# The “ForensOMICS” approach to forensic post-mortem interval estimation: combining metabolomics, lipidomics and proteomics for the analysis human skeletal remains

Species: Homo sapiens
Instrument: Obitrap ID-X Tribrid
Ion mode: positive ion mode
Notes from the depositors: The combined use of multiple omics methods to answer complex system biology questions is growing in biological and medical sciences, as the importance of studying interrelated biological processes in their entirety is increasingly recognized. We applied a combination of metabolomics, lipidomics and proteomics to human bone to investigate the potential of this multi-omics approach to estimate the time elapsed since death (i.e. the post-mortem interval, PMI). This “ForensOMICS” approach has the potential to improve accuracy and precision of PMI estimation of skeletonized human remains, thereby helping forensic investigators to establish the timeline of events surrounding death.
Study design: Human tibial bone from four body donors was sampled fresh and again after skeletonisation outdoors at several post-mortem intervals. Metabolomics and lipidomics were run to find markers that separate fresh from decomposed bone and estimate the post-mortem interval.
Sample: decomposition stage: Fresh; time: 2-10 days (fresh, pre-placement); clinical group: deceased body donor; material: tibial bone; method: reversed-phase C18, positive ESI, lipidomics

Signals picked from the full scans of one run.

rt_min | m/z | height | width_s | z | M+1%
1.90 | 358.369 | 8.3e5 | 8 | - | -
1.90 | 381.214 | 7.9e5 | 6 | - | -
1.90 | 488.308 | 7.6e5 | 5 | - | -
1.90 | 536.336 | 7.6e5 | 11 | 1 | 38
1.90 | 432.333 | 7.4e5 | 4 | - | -
1.90 | 593.089 | 7.2e5 | 4 | - | -
1.90 | 709.446 | 7.1e5 | 6 | - | -
1.90 | 705.437 | 7.1e5 | 5 | 2 | 85
1.90 | 1081.801 | 7.1e5 | 5 | - | -
1.90 | 440.268 | 6.7e5 | 4 | - | -
1.91 | 848.515 | 3.3e6 | 6 | 1 | 51
1.93 | 617.385 | 1.1e6 | 6 | 2 | 80
1.93 | 427.315 | 7.2e5 | 5 | - | -
1.94 | 639.900 | 9.3e5 | 6 | - | -
1.94 | 524.374 | 7.2e5 | 14 | - | -
1.96 | 760.463 | 3.1e6 | 4 | 1 | 37
1.96 | 804.489 | 3.0e6 | 6 | 1 | 51
1.96 | 836.592 | 2.7e6 | 6 | - | -
1.96 | 716.437 | 2.2e6 | 5 | 1 | 44
1.96 | 538.350 | 1.4e6 | 12 | 1 | 38
1.96 | 408.369 | 1.4e6 | 7 | 1 | 21
1.96 | 595.372 | 1.3e6 | 5 | 2 | 61
1.96 | 452.395 | 1.3e6 | 9 | 1 | 33
1.96 | 573.359 | 1.1e6 | 5 | 2 | 75
1.96 | 1084.656 | 9.0e5 | 3 | 1 | 72
1.96 | 380.338 | 8.4e5 | 7 | 1 | 22
1.96 | 364.343 | 7.8e5 | 4 | - | -
1.96 | 1128.683 | 7.4e5 | 3 | 1 | 61
1.96 | 607.403 | 7.0e5 | 2 | - | -
1.97 | 551.346 | 7.8e5 | 6 | 2 | 87
1.98 | 546.374 | 7.5e5 | 5 | 2 | 46
1.99 | 358.296 | 1.7e6 | 8 | 1 | 19
2.01 | 672.411 | 1.0e6 | 7 | 1 | 50
2.01 | 524.362 | 7.5e5 | 6 | 2 | 63
2.02 | 515.399 | 1.5e6 | 7 | 1 | 17
2.02 | 418.354 | 9.6e5 | 10 | - | -
2.02 | 478.322 | 9.3e5 | 7 | - | -
2.04 | 898.610 | 2.0e6 | 4 | 1 | 47
2.04 | 952.578 | 1.9e6 | 4 | 1 | 52
2.04 | 908.552 | 1.9e6 | 4 | 1 | 54
2.04 | 996.605 | 1.5e6 | 6 | 1 | 46
2.04 | 942.636 | 1.3e6 | 5 | 1 | 53
2.04 | 414.322 | 1.3e6 | 6 | - | -
2.04 | 480.336 | 1.1e6 | 5 | 2 | 54
2.04 | 628.385 | 1.1e6 | 5 | 1 | 33
2.04 | 502.348 | 1.0e6 | 7 | - | -
2.04 | 674.505 | 8.3e5 | 5 | - | -
2.04 | 1040.630 | 7.7e5 | 7 | 1 | 57
2.04 | 584.359 | 7.5e5 | 4 | - | -
2.04 | 391.247 | 7.4e5 | 7 | - | -
2.04 | 986.662 | 7.2e5 | 7 | 1 | 60
2.04 | 369.265 | 6.5e5 | 9 | - | -
2.05 | 422.385 | 1.1e6 | 6 | 1 | 24
2.05 | 454.375 | 8.5e5 | 4 | - | -
2.05 | 458.323 | 8.1e5 | 5 | 2 | 43
2.05 | 466.411 | 7.8e5 | 6 | 1 | 35
2.05 | 664.464 | 7.5e5 | 5 | - | -
2.07 | 854.584 | 3.2e6 | 4 | 1 | 43
2.07 | 864.526 | 1.5e6 | 5 | 1 | 56
2.07 | 630.479 | 8.3e5 | 9 | - | -
2.07 | 410.349 | 8.1e5 | 5 | - | -
2.07 | 533.367 | 7.0e5 | 3 | - | -
2.07 | 620.437 | 6.8e5 | 6 | - | -
2.08 | 382.317 | 2.5e6 | 6 | 1 | 25
2.08 | 365.291 | 1.1e6 | 5 | - | -
2.09 | 459.490 | 2.2e6 | 4 | 1 | 32
2.10 | 766.531 | 3.4e6 | 7 | 1 | 48
2.10 | 820.500 | 9.4e5 | 6 | 1 | 58
2.10 | 576.411 | 7.2e5 | 9 | 1 | 46
2.12 | 416.338 | 1.4e6 | 9 | - | -
2.12 | 563.738 | 9.4e5 | 14 | - | -
2.12 | 658.475 | 6.6e5 | 7 | - | -
2.14 | 395.278 | 1.0e6 | 10 | - | -
2.15 | 360.340 | 3.1e6 | 7 | 1 | 22
2.15 | 485.389 | 2.1e6 | 7 | - | -
2.15 | 353.269 | 1.6e6 | 13 | - | -
2.15 | 498.401 | 1.4e6 | 6 | - | -
2.15 | 542.427 | 1.3e6 | 6 | 1 | 38
2.15 | 366.322 | 1.3e6 | 4 | - | -
2.15 | 496.422 | 1.3e6 | 5 | - | -
2.15 | 379.306 | 1.2e6 | 6 | 1 | 22
2.15 | 445.314 | 1.1e6 | 3 | - | -
2.15 | 372.312 | 1.1e6 | 6 | - | -
2.15 | 614.448 | 1.1e6 | 4 | - | -
2.15 | 488.359 | 1.0e6 | 6 | 1 | 42
2.15 | 505.892 | 1.0e6 | 26 | - | -
2.15 | 483.377 | 9.9e5 | 23 | - | -
2.15 | 401.288 | 9.7e5 | 2 | - | -
2.15 | 532.385 | 9.7e5 | 6 | - | -
2.15 | 507.369 | 9.5e5 | 5 | 2 | 46
2.15 | 586.453 | 9.5e5 | 8 | 1 | 24
2.15 | 570.422 | 8.4e5 | 5 | - | -
2.15 | 776.475 | 8.2e5 | 6 | - | -
2.15 | 489.341 | 7.3e5 | 5 | - | -
2.15 | 485.357 | 7.2e5 | 4 | 2 | 41
2.15 | 523.002 | 7.1e5 | 8 | - | -
2.15 | 757.036 | 6.7e5 | 4 | - | -
2.15 | 364.343 | 6.4e5 | 5 | - | -
2.16 | 424.364 | 1.9e6 | 5 | 1 | 20
2.16 | 371.328 | 1.7e6 | 5 | 1 | 26
